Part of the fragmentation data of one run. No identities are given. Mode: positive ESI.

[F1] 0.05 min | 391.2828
```
1) 71.078;15
2) 113.023;33
3) 148.911;92
4) 166.940;22
5) 247.195;1
6) 261.060;19
7) 279.052;100
8) 328.131;1
9) 373.323;3
10) 374.288;2
```

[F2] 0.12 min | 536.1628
```
1) 149.044;69
2) 167.055;16
3) 221.083;13
4) 223.063;9
5) 281.050;74
6) 299.060;100
7) 341.017;9
8) 344.975;38
9) 359.027;15
10) 415.035;18
```

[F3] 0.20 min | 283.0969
```
1) 173.012;2
2) 188.048;1
3) 188.069;1
4) 191.023;25
5) 201.019;6
6) 212.069;1
7) 242.114;4
8) 254.103;5
9) 283.097;100
```

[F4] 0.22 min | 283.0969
```
1) 225.108;8
2) 240.269;8
3) 241.180;9
4) 242.173;7
5) 247.206;20
6) 254.068;74
7) 254.944;8
8) 256.091;12
9) 265.202;100
10) 266.141;18
```

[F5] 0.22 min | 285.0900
```
1) 128.953;8
2) 175.028;12
3) 191.023;10
4) 193.021;45
5) 200.069;7
6) 203.017;9
7) 222.968;10
8) 241.095;100
9) 244.110;7
10) 256.098;24
```

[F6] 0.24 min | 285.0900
```
1) 225.082;18
2) 229.070;19
3) 240.256;22
4) 241.076;100
5) 242.130;28
6) 243.096;21
7) 244.087;16
8) 256.143;71
9) 267.138;72
10) 268.214;26
```

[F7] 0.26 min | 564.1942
```
1) 442.911;45
2) 491.055;45
3) 493.101;52
4) 518.912;31
5) 519.935;46
6) 521.104;38
7) 522.489;34
8) 536.898;68
9) 546.335;100
10) 547.407;95
```

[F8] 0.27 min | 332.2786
```
1) 128.953;100
2) 177.044;71
3) 206.976;42
4) 222.084;27
5) 248.200;46
6) 250.084;42
7) 278.813;46
8) 279.956;31
9) 290.247;93
10) 309.984;43
```

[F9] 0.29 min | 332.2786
```
1) 247.040;36
2) 249.990;88
3) 261.229;53
4) 272.046;52
5) 287.131;100
6) 288.128;53
7) 289.159;93
8) 290.201;99
9) 314.189;51
10) 315.193;82
```

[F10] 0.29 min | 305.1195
```
1) 175.028;7
2) 184.002;16
3) 191.023;7
4) 202.013;28
5) 212.008;11
6) 234.060;9
7) 234.089;29
8) 281.953;100
9) 291.949;16
10) 295.968;9
```

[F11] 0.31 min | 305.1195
```
1) 218.988;100
2) 234.118;98
3) 245.011;50
4) 259.263;24
5) 260.121;25
6) 261.087;53
7) 262.213;91
8) 263.985;34
9) 287.250;84
10) 288.135;91
```

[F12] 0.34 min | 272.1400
```
1) 98.975;9
2) 158.022;5
3) 184.037;4
4) 185.045;5
5) 186.053;7
6) 212.068;100
7) 228.087;23
8) 229.047;4
9) 229.095;77
10) 272.138;33
```

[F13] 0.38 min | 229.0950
```
1) 140.995;26
2) 144.019;32
3) 154.003;19
4) 159.006;94
5) 169.026;24
6) 185.045;100
7) 187.037;38
8) 197.032;32
9) 212.068;28
10) 229.095;49
```

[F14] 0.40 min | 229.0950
```
1) 169.102;1
2) 172.105;3
3) 184.152;2
4) 185.051;13
5) 186.121;2
6) 188.009;11
7) 201.195;2
8) 211.184;10
9) 212.038;100
10) 212.822;4
```

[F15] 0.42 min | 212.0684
```
1) 125.980;5
2) 140.996;8
3) 151.011;5
4) 152.019;5
5) 158.022;6
6) 167.990;17
7) 169.026;11
8) 184.037;15
9) 210.053;5
10) 212.068;100
```

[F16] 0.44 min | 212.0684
```
1) 151.909;26
2) 154.201;15
3) 156.106;15
4) 166.116;23
5) 168.119;27
6) 170.041;13
7) 176.108;19
8) 177.161;12
9) 184.051;22
10) 194.125;100
```

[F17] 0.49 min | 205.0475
```
1) 109.029;10
2) 116.074;8
3) 123.109;7
4) 149.141;14
5) 161.093;9
6) 163.117;11
7) 163.993;100
8) 177.048;9
9) 187.151;22
10) 188.183;6
```

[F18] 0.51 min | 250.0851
```
1) 172.154;4
2) 178.920;5
3) 190.043;3
4) 191.230;3
5) 205.098;10
6) 206.068;48
7) 206.984;100
8) 208.985;3
9) 232.042;22
10) 233.126;13
```

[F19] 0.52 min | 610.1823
```
1) 149.044;16
2) 221.084;27
3) 239.094;12
4) 281.050;12
5) 285.009;27
6) 299.061;19
7) 355.069;100
8) 400.983;10
9) 415.035;8
10) 418.995;7
```

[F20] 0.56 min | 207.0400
```
1) 85.117;12
2) 105.094;9
3) 147.157;9
4) 151.137;34
5) 163.053;19
6) 164.097;14
7) 165.174;21
8) 166.074;46
9) 189.190;100
10) 190.103;21
```

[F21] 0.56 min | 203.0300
```
1) 142.159;26
2) 143.999;7
3) 144.019;7
4) 159.006;9
5) 159.022;15
6) 159.042;18
7) 161.021;12
8) 171.017;7
9) 201.016;35
10) 203.032;100
```

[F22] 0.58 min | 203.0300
```
1) 114.110;9
2) 115.140;5
3) 142.179;12
4) 147.055;3
5) 159.033;5
6) 161.106;6
7) 161.982;100
8) 175.081;4
9) 185.206;13
10) 186.122;3
```

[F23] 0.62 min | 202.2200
```
1) 114.084;71
2) 142.084;64
3) 156.115;8
4) 159.044;16
5) 159.952;15
6) 160.881;100
7) 161.960;8
8) 167.103;8
9) 184.128;33
10) 185.057;50
```

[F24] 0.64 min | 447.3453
```
1) 85.106;12
2) 99.114;9
3) 141.062;77
4) 148.953;8
5) 289.074;88
6) 307.145;35
7) 429.243;18
8) 430.255;10
9) 431.113;100
10) 431.840;9
```

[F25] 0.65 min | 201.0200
```
1) 142.003;19
2) 157.026;36
3) 159.006;14
4) 159.970;30
5) 160.013;11
6) 170.009;4
7) 173.993;5
8) 177.980;9
9) 185.032;5
10) 201.016;100
```

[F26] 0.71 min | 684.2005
```
1) 149.044;33
2) 221.084;33
3) 225.042;28
4) 239.094;15
5) 281.049;14
6) 285.008;24
7) 341.017;62
8) 355.068;61
9) 359.027;100
10) 429.087;29
```

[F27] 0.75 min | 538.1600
```
1) 149.044;96
2) 151.041;25
3) 281.050;74
4) 282.050;30
5) 283.047;77
6) 299.061;97
7) 300.061;44
8) 301.058;100
9) 346.973;38
10) 417.033;85
```

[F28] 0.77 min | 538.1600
```
1) 281.069;12
2) 282.025;4
3) 283.031;12
4) 433.267;2
5) 493.563;2
6) 504.180;2
7) 505.117;35
8) 520.107;5
9) 521.143;100
10) 521.966;2
```

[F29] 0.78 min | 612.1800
```
1) 149.044;26
2) 221.084;32
3) 239.094;16
4) 285.009;25
5) 287.006;22
6) 299.061;22
7) 301.057;16
8) 355.068;76
9) 356.069;44
10) 357.066;100
```

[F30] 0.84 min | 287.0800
```
1) 177.069;100
2) 205.056;58
3) 225.945;7
4) 227.047;62
5) 243.123;8
6) 244.273;4
7) 245.228;5
8) 246.034;9
9) 269.126;26
10) 270.304;17
```

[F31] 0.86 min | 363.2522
```
1) 99.116;54
2) 144.105;6
3) 148.977;31
4) 205.090;20
5) 247.030;100
6) 247.757;7
7) 265.167;29
8) 304.145;7
9) 336.760;6
10) 345.151;32
```

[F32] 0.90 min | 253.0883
```
1) 95.085;6
2) 115.964;5
3) 138.993;5
4) 195.035;5
5) 195.053;6
6) 207.008;6
7) 209.024;13
8) 211.912;6
9) 229.923;100
10) 239.918;22
```

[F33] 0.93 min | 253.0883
```
1) 193.148;12
2) 194.994;20
3) 197.085;10
4) 207.149;14
5) 209.073;14
6) 211.084;7
7) 211.984;9
8) 217.162;16
9) 235.134;100
10) 236.119;6
```

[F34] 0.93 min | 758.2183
```
1) 149.044;72
2) 221.083;45
3) 225.042;32
4) 239.095;28
5) 281.050;77
6) 299.061;100
7) 341.016;39
8) 355.068;50
9) 359.027;87
10) 415.034;58
```

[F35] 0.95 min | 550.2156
```
1) 149.044;42
2) 167.054;10
3) 209.011;7
4) 221.083;100
5) 225.042;48
6) 239.094;41
7) 281.049;17
8) 295.101;20
9) 299.060;22
10) 369.121;14
```

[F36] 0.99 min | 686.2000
```
1) 267.122;5
2) 340.941;8
3) 343.064;7
4) 355.095;9
5) 356.259;11
6) 357.098;15
7) 429.029;39
8) 430.148;40
9) 431.090;100
10) 623.671;6
```

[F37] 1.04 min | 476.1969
```
1) 369.052;22
2) 388.134;5
3) 413.191;8
4) 416.509;7
5) 431.260;13
6) 432.075;9
7) 434.847;6
8) 443.209;6
9) 458.087;16
10) 459.120;100
```

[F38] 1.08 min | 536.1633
```
1) 149.044;57
2) 167.055;12
3) 221.084;11
4) 223.063;10
5) 281.050;77
6) 299.061;100
7) 341.017;10
8) 344.975;24
9) 359.028;15
10) 415.035;44
```

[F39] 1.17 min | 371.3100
```
1) 111.088;5
2) 128.964;28
3) 147.012;25
4) 241.059;30
5) 259.120;100
6) 283.077;3
7) 311.051;5
8) 328.995;12
9) 353.132;6
10) 355.027;86
```

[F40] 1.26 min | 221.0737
```
1) 119.135;13
2) 161.059;30
3) 164.985;20
4) 173.016;10
5) 177.226;10
6) 179.071;10
7) 179.974;28
8) 188.958;15
9) 193.135;21
10) 203.092;100
```

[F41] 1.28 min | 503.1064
```
1) 281.003;100
2) 341.094;11
3) 362.226;24
4) 415.117;24
5) 440.210;19
6) 443.264;13
7) 458.440;19
8) 461.753;12
9) 485.361;24
10) 486.313;23
```

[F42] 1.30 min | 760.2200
```
1) 281.008;100
2) 282.046;29
3) 283.084;49
4) 357.132;21
5) 429.184;27
6) 431.083;27
7) 503.203;34
8) 504.221;31
9) 505.168;66
10) 742.477;42
```

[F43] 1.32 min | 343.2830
```
1) 119.031;30
2) 231.215;100
3) 240.257;32
4) 243.022;56
5) 280.061;27
6) 297.157;24
7) 298.240;56
8) 301.898;24
9) 325.157;86
10) 326.128;44
```

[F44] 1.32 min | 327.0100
```
1) 94.927;1
2) 98.984;100
3) 105.120;2
4) 145.910;1
5) 174.991;35
6) 214.928;2
7) 233.035;2
8) 240.990;1
9) 250.999;7
10) 283.036;3
```

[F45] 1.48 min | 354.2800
```
1) 103.039;100
2) 175.023;92
3) 266.928;13
4) 291.232;8
5) 309.232;9
6) 311.124;6
7) 312.928;9
8) 319.155;12
9) 336.177;19
10) 337.210;63
```

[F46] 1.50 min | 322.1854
```
1) 262.003;5
2) 277.088;100
3) 278.009;14
4) 278.780;5
5) 279.885;6
6) 280.943;9
7) 286.146;5
8) 286.929;7
9) 304.084;20
10) 305.088;20
```

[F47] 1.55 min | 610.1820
```
1) 149.044;16
2) 221.084;27
3) 239.094;12
4) 281.050;16
5) 285.009;27
6) 299.061;19
7) 355.069;100
8) 400.984;10
9) 415.035;7
10) 418.995;6
```

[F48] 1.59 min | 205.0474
```
1) 123.075;8
2) 132.985;10
3) 135.031;7
4) 145.017;9
5) 147.022;7
6) 149.044;7
7) 161.102;26
8) 163.866;100
9) 187.159;54
10) 188.134;21
```

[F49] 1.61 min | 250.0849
```
1) 163.160;13
2) 189.954;23
3) 190.963;18
4) 192.131;17
5) 205.178;17
6) 205.998;81
7) 207.064;100
8) 209.022;15
9) 222.097;13
10) 232.146;70
```

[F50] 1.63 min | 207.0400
```
1) 121.128;8
2) 137.033;13
3) 147.060;8
4) 151.017;21
5) 153.992;12
6) 161.195;11
7) 171.993;8
8) 179.196;9
9) 180.126;9
10) 189.022;100
```

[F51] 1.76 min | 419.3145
```
1) 127.058;69
2) 148.985;15
3) 275.106;100
4) 293.190;37
5) 355.259;7
6) 356.348;9
7) 374.373;6
8) 375.261;5
9) 401.011;22
10) 401.951;16
```

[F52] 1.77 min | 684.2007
```
1) 149.044;45
2) 221.083;40
3) 225.042;40
4) 239.093;18
5) 281.050;12
6) 285.008;43
7) 299.061;22
8) 341.016;57
9) 355.068;27
10) 359.027;100
```

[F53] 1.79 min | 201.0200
```
1) 142.003;18
2) 157.026;37
3) 159.006;12
4) 159.970;37
5) 160.013;10
6) 170.009;5
7) 173.993;5
8) 177.980;11
9) 185.033;5
10) 201.016;100
```

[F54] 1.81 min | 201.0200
```
1) 100.002;2
2) 114.107;4
3) 155.159;2
4) 156.113;2
5) 157.058;4
6) 158.181;3
7) 159.931;100
8) 165.164;3
9) 183.134;12
10) 184.171;4
```

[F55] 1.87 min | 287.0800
```
1) 177.059;100
2) 189.224;5
3) 205.183;5
4) 224.071;3
5) 227.083;19
6) 242.256;4
7) 257.236;4
8) 269.131;25
9) 270.109;26
10) 270.741;5
```

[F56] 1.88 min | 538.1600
```
1) 149.044;87
2) 151.041;24
3) 281.050;67
4) 282.050;29
5) 283.047;70
6) 299.061;97
7) 300.061;44
8) 301.058;100
9) 346.972;28
10) 417.033;85
```

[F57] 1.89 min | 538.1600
```
1) 281.042;6
2) 282.080;6
3) 282.993;11
4) 505.079;39
5) 520.005;6
6) 521.122;100
```

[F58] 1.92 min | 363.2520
```
1) 99.136;29
2) 149.012;23
3) 205.192;4
4) 247.038;100
5) 265.127;26
6) 318.380;8
7) 320.948;3
8) 321.998;7
9) 345.140;35
10) 346.216;5
```

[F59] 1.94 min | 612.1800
```
1) 221.110;5
2) 281.070;4
3) 283.136;5
4) 355.030;53
5) 356.037;30
6) 357.015;100
7) 373.074;9
8) 579.145;12
9) 594.459;5
10) 595.125;6
```

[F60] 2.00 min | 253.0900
```
1) 174.965;7
2) 182.165;7
3) 193.095;15
4) 194.976;32
5) 197.163;13
6) 209.157;10
7) 211.049;16
8) 217.149;24
9) 235.159;100
10) 235.920;10
```

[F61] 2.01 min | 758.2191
```
1) 149.044;66
2) 167.054;17
3) 221.083;41
4) 225.042;24
5) 281.050;65
6) 299.060;100
7) 341.016;34
8) 355.068;49
9) 359.027;71
10) 415.036;45
```

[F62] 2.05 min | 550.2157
```
1) 149.044;48
2) 167.054;8
3) 221.083;100
4) 225.042;54
5) 239.094;43
6) 281.050;19
7) 295.100;19
8) 299.061;28
9) 369.121;10
10) 474.566;6
```

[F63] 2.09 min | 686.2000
```
1) 341.118;9
2) 342.992;20
3) 355.200;22
4) 356.053;8
5) 357.211;15
6) 371.170;10
7) 429.126;44
8) 430.130;42
9) 431.075;100
10) 668.422;10
```

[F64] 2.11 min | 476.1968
```
1) 220.975;7
2) 369.181;38
3) 395.256;9
4) 413.189;14
5) 416.127;8
6) 431.213;10
7) 431.876;9
8) 443.196;19
9) 458.519;37
10) 459.197;100
```

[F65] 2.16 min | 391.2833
```
1) 71.102;13
2) 113.090;30
3) 148.944;100
4) 166.999;19
5) 261.001;25
6) 279.136;94
7) 279.831;2
8) 373.262;5
9) 374.097;1
```

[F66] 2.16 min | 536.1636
```
1) 149.044;53
2) 167.055;12
3) 221.083;10
4) 223.063;9
5) 281.050;70
6) 299.061;100
7) 341.017;9
8) 344.975;22
9) 359.027;14
10) 415.035;45
```

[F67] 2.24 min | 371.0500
```
1) 110.963;6
2) 128.950;30
3) 146.970;32
4) 194.998;10
5) 241.113;31
6) 259.144;82
7) 268.331;6
8) 328.944;34
9) 353.092;19
10) 355.037;100
```

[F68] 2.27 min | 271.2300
```
1) 165.154;5
2) 211.125;11
3) 225.212;15
4) 227.104;14
5) 235.194;10
6) 236.174;11
7) 239.215;6
8) 243.186;9
9) 253.179;100
10) 254.270;32
```

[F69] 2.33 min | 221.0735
```
1) 146.090;16
2) 153.108;28
3) 161.008;68
4) 165.103;12
5) 175.983;45
6) 178.941;34
7) 179.975;13
8) 193.198;24
9) 203.177;100
10) 204.093;44
```

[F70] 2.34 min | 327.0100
```
1) 98.984;100
2) 133.883;1
3) 174.991;34
4) 195.063;1
5) 233.037;2
6) 250.999;6
7) 304.011;1
```

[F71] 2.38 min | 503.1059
```
1) 221.031;13
2) 280.997;100
3) 340.996;37
4) 415.104;26
5) 439.334;18
6) 440.509;17
7) 458.155;38
8) 460.901;13
9) 484.753;29
10) 485.679;38
```

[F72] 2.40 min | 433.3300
```
1) 127.082;15
2) 275.203;25
3) 289.133;25
4) 293.238;14
5) 307.286;16
6) 320.911;100
7) 322.880;55
8) 372.989;13
9) 415.387;25
10) 416.297;28
```

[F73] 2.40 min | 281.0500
```
1) 95.086;3
2) 121.101;3
3) 160.027;6
4) 221.139;4
5) 254.940;2
6) 256.965;2
7) 281.050;100
```

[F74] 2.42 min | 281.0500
```
1) 149.149;5
2) 169.076;5
3) 183.181;5
4) 221.142;18
5) 223.094;6
6) 225.083;4
7) 235.214;11
8) 235.994;4
9) 240.055;8
10) 263.130;100
```

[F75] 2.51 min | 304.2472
```
1) 113.050;19
2) 233.016;32
3) 241.076;93
4) 245.135;33
5) 258.992;100
6) 260.157;19
7) 261.049;17
8) 262.936;14
9) 286.032;65
10) 287.164;94
```

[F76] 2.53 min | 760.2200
```
1) 280.991;77
2) 281.974;19
3) 283.006;33
4) 429.223;17
5) 430.316;19
6) 431.126;49
7) 503.061;16
8) 504.212;38
9) 505.073;100
10) 575.474;17
```

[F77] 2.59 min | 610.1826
```
1) 149.044;16
2) 221.084;25
3) 239.094;11
4) 281.050;14
5) 285.009;31
6) 299.061;18
7) 355.069;100
8) 400.983;10
9) 415.035;8
10) 418.993;7
```

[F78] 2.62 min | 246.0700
```
1) 158.022;8
2) 159.042;1
3) 186.053;16
4) 201.016;9
5) 203.032;100
6) 246.074;66
```

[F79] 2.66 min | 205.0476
```
1) 144.144;28
2) 145.047;77
3) 146.072;28
4) 149.103;36
5) 161.180;30
6) 163.028;25
7) 163.979;75
8) 172.995;26
9) 187.146;100
10) 188.042;39
```

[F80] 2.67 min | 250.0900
```
1) 162.015;6
2) 173.037;10
3) 190.046;12
4) 193.170;6
5) 205.010;9
6) 206.030;29
7) 207.024;100
8) 232.077;8
9) 232.129;8
10) 241.987;18
```

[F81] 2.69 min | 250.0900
```
1) 128.993;9
2) 189.963;11
3) 194.107;9
4) 205.093;14
5) 206.110;50
6) 207.041;14
7) 208.093;19
8) 214.236;9
9) 232.115;100
10) 233.121;9
```

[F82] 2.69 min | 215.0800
```
1) 93.960;69
2) 97.005;39
3) 114.961;79
4) 126.910;45
5) 129.053;40
6) 154.941;100
7) 155.911;34
8) 174.854;31
9) 178.112;35
10) 187.976;43
```

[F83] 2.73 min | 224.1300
```
1) 160.207;21
2) 165.098;19
3) 178.159;29
4) 181.085;10
5) 182.145;24
6) 188.125;13
7) 192.072;55
8) 196.185;14
9) 206.177;100
10) 207.150;19
```

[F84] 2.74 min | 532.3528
```
1) 319.109;5
2) 375.171;100
3) 431.233;78
4) 487.296;28
5) 532.353;5
```

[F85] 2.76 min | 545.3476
```
1) 427.435;27
2) 463.403;44
3) 464.435;67
4) 473.370;23
5) 482.508;22
6) 489.316;36
7) 500.420;100
8) 503.305;24
9) 527.118;69
10) 528.339;47
```

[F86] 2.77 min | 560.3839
```
1) 387.230;13
2) 430.765;16
3) 431.380;32
4) 479.373;19
5) 487.358;100
6) 497.395;28
7) 504.201;21
8) 515.438;47
9) 533.807;20
10) 542.397;61
```

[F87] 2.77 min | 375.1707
```
1) 263.046;100
2) 319.109;85
3) 375.171;19
```

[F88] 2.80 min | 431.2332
```
1) 98.984;3
2) 263.046;10
3) 319.108;61
4) 375.171;100
5) 431.228;2
```

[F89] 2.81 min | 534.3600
```
1) 320.113;4
2) 375.169;21
3) 376.174;78
4) 377.177;98
5) 431.233;5
6) 432.237;40
7) 433.239;100
8) 488.300;7
9) 489.302;44
10) 534.359;8
```

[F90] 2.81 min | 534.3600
```
1) 431.325;2
2) 432.259;12
3) 433.244;18
4) 487.369;3
5) 488.349;32
6) 489.332;100
7) 490.541;1
```

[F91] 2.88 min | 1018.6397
```
1) 269.080;28
2) 798.729;16
3) 811.455;18
4) 816.526;23
5) 831.446;26
6) 865.879;25
7) 962.430;20
8) 986.468;41
9) 1001.026;100
10) 1001.807;42
```

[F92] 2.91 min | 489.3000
```
1) 375.185;1
2) 376.228;8
3) 377.211;13
4) 431.478;3
5) 432.315;31
6) 433.244;100
7) 433.879;6
8) 471.274;2
```

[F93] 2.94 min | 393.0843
```
1) 149.927;2
2) 154.960;11
3) 182.961;7
4) 239.199;3
5) 336.196;2
6) 337.006;100
7) 348.376;2
8) 357.257;2
9) 374.281;2
10) 375.253;18
```

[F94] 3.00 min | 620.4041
```
1) 134.041;98
2) 487.412;27
3) 539.305;13
4) 546.396;13
5) 557.370;18
6) 575.508;26
7) 584.573;12
8) 601.776;17
9) 602.494;100
10) 603.365;85
```

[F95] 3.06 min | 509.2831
```
1) 337.277;100
2) 449.261;25
3) 453.234;60
4) 454.288;19
5) 463.456;10
6) 464.419;13
7) 473.352;42
8) 490.662;9
9) 491.341;94
10) 492.379;23
```

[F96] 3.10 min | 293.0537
```
1) 197.033;40
2) 215.038;97
3) 215.761;3
4) 228.985;1
5) 242.997;15
6) 261.003;100
7) 261.905;3
8) 274.235;2
9) 275.058;62
```

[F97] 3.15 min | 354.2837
```
1) 103.061;100
2) 175.064;68
3) 309.235;4
4) 318.195;3
5) 319.236;1
6) 336.400;12
7) 337.252;32
```

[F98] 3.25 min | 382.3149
```
1) 103.027;100
2) 175.035;57
3) 319.208;4
4) 336.269;7
5) 337.308;34
6) 338.241;5
7) 346.202;7
8) 347.284;10
9) 364.246;49
10) 365.280;25
```

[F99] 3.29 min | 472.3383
```
1) 175.064;3
2) 309.252;3
3) 391.383;3
4) 399.236;100
5) 399.911;5
6) 409.298;10
7) 427.221;22
8) 437.337;3
9) 454.276;11
10) 455.294;10
```

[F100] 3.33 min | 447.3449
```
1) 141.058;81
2) 289.144;100
3) 307.117;42
4) 311.254;28
5) 365.071;69
6) 387.202;24
7) 429.260;40
8) 430.309;28
9) 431.112;83
10) 447.344;34
```

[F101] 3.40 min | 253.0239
```
1) 104.949;11
2) 120.998;7
3) 170.921;100
4) 186.997;25
5) 209.115;9
6) 211.159;5
7) 217.212;11
8) 225.159;5
9) 235.137;48
10) 235.967;5
```

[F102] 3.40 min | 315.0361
```
1) 118.986;4
2) 136.940;12
3) 138.938;5
4) 189.028;3
5) 219.038;8
6) 226.988;2
7) 233.054;3
8) 271.022;2
9) 283.010;18
10) 315.036;100
```

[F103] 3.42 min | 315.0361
```
1) 136.905;100
2) 138.995;28
3) 228.090;32
4) 232.952;83
5) 255.003;46
6) 270.995;56
7) 272.053;32
8) 283.069;43
9) 297.201;75
10) 298.235;32
```

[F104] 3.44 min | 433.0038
```
1) 210.948;11
2) 289.181;12
3) 318.908;12
4) 320.894;100
5) 322.886;60
6) 334.913;19
7) 350.981;58
8) 373.005;12
9) 415.153;49
10) 416.257;37
```

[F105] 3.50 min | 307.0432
```
1) 109.101;4
2) 175.001;100
3) 184.852;3
4) 207.043;11
5) 209.040;28
6) 246.998;15
7) 259.150;4
8) 264.083;18
9) 289.913;17
10) 307.043;68
```

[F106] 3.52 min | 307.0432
```
1) 174.927;94
2) 235.094;10
3) 247.069;90
4) 261.109;19
5) 264.070;30
6) 265.971;11
7) 271.251;10
8) 275.063;10
9) 289.180;85
10) 289.921;100
```

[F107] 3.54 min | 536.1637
```
1) 149.044;59
2) 167.055;13
3) 221.083;13
4) 223.063;11
5) 281.050;76
6) 299.061;100
7) 341.017;10
8) 344.975;23
9) 359.027;17
10) 415.035;47
```

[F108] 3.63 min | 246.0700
```
1) 158.022;7
2) 186.053;15
3) 187.096;4
4) 201.016;9
5) 203.032;100
```

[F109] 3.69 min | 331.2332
```
1) 110.043;1
2) 116.080;1
3) 185.089;100
4) 187.099;9
5) 199.101;22
6) 252.945;2
7) 255.063;1
8) 256.183;12
9) 274.170;10
10) 288.177;5
```

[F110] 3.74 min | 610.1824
```
1) 149.044;16
2) 221.083;26
3) 239.094;12
4) 281.050;16
5) 285.008;30
6) 299.060;20
7) 355.068;100
8) 400.983;11
9) 415.035;9
10) 418.994;6
```

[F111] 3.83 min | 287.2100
```
1) 97.005;1
2) 116.070;1
3) 155.117;9
4) 172.143;1
5) 177.067;24
6) 205.047;1
7) 224.965;1
8) 255.181;13
9) 270.180;1
10) 287.207;100
```

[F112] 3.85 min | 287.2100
```
1) 155.111;11
2) 177.041;100
3) 177.802;6
4) 184.161;25
5) 227.126;13
6) 228.170;9
7) 242.185;16
8) 255.207;88
9) 269.230;37
10) 270.173;19
```

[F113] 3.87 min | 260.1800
```
1) 85.099;20
2) 183.125;4
3) 201.093;100
4) 215.164;6
5) 217.165;2
6) 218.182;2
7) 228.198;11
8) 229.082;3
9) 242.199;8
10) 243.097;13
```

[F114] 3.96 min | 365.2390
```
1) 116.070;1
2) 156.138;6
3) 174.148;100
4) 192.158;1
5) 224.102;6
6) 256.128;50
7) 288.154;9
```

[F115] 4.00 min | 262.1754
```
1) 116.084;7
2) 165.044;7
3) 189.034;9
4) 199.178;8
5) 205.112;10
6) 221.084;19
7) 231.157;24
8) 232.104;7
9) 245.103;100
10) 246.114;24
```

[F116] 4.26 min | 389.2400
```
1) 116.070;11
2) 130.086;3
3) 185.128;3
4) 199.143;9
5) 243.133;6
6) 245.149;4
7) 288.191;51
8) 314.206;3
9) 357.212;3
10) 389.238;100
```

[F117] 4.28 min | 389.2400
```
1) 185.084;4
2) 199.145;15
3) 211.126;3
4) 243.109;12
5) 288.145;100
6) 289.104;4
7) 314.116;5
8) 344.259;5
9) 357.273;12
10) 371.170;9
```

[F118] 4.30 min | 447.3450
```
1) 85.083;26
2) 99.129;17
3) 141.042;92
4) 288.235;10
5) 289.151;93
6) 307.069;55
7) 387.358;9
8) 415.239;12
9) 429.192;27
10) 431.127;100
```

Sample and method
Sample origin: Mus musculus
Instrument: LTQ Orbitrap Velos
Material: lung
Time: 1 days
Method: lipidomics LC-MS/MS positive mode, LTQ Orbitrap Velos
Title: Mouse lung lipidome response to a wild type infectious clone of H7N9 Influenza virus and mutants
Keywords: omics, lipidomics, H7N9
